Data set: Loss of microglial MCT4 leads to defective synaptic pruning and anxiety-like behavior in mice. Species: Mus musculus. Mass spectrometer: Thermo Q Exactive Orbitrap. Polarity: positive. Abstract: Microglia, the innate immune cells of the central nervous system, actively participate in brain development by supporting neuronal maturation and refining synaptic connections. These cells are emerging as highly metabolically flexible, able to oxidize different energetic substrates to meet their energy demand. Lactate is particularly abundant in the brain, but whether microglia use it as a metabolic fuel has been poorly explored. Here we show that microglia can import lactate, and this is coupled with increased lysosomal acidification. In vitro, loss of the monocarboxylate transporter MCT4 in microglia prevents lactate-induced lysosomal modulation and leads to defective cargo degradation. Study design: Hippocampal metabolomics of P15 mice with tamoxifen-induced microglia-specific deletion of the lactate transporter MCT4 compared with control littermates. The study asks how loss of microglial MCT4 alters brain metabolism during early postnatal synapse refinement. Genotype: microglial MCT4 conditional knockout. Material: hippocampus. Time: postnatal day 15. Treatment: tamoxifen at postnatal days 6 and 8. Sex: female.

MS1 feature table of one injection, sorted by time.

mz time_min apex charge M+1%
188.958 1.79 6.6e4 - -
779.128 1.79 6.3e4 - -
223.989 1.80 4.3e5 - -
140.022 1.80 2.9e5 - -
180.022 1.80 2.7e5 - -
131.035 1.80 1.6e5 - -
129.536 1.80 1.1e5 - -
195.020 1.80 1.1e5 - -
681.236 1.80 9.8e4 - -
119.523 1.80 9.7e4 - -
123.046 1.80 8.9e4 - -
568.340 1.80 7.8e4 - -
200.013 1.80 7.7e4 - -
247.167 1.80 4.9e4 - -
99.044 1.80 4.6e4 - -
197.013 1.80 3.5e4 - -
146.981 1.81 5.8e5 - -
123.049 1.81 5.4e5 - -
213.142 1.81 5.0e5 1 11
109.524 1.81 4.9e5 - -
213.983 1.81 4.7e5 - -
171.149 1.81 4.2e5 - -
194.022 1.81 4.0e5 - -
154.985 1.81 3.7e5 - -
132.531 1.81 3.5e5 - -
154.985 1.81 3.3e5 - -
81.045 1.81 2.2e5 - -
199.015 1.81 2.0e5 - -
124.544 1.81 2.0e5 - -
90.507 1.81 1.8e5 - -
122.097 1.81 1.7e5 - -
178.991 1.81 1.5e5 - -
299.149 1.81 1.2e5 - -
90.005 1.81 1.2e5 - -
179.014 1.81 9.6e4 - -
132.035 1.81 9.6e4 - -
468.309 1.81 9.3e4 - -
157.006 1.81 7.9e4 - -
165.983 1.81 7.0e4 - -
190.958 1.81 6.6e4 - -
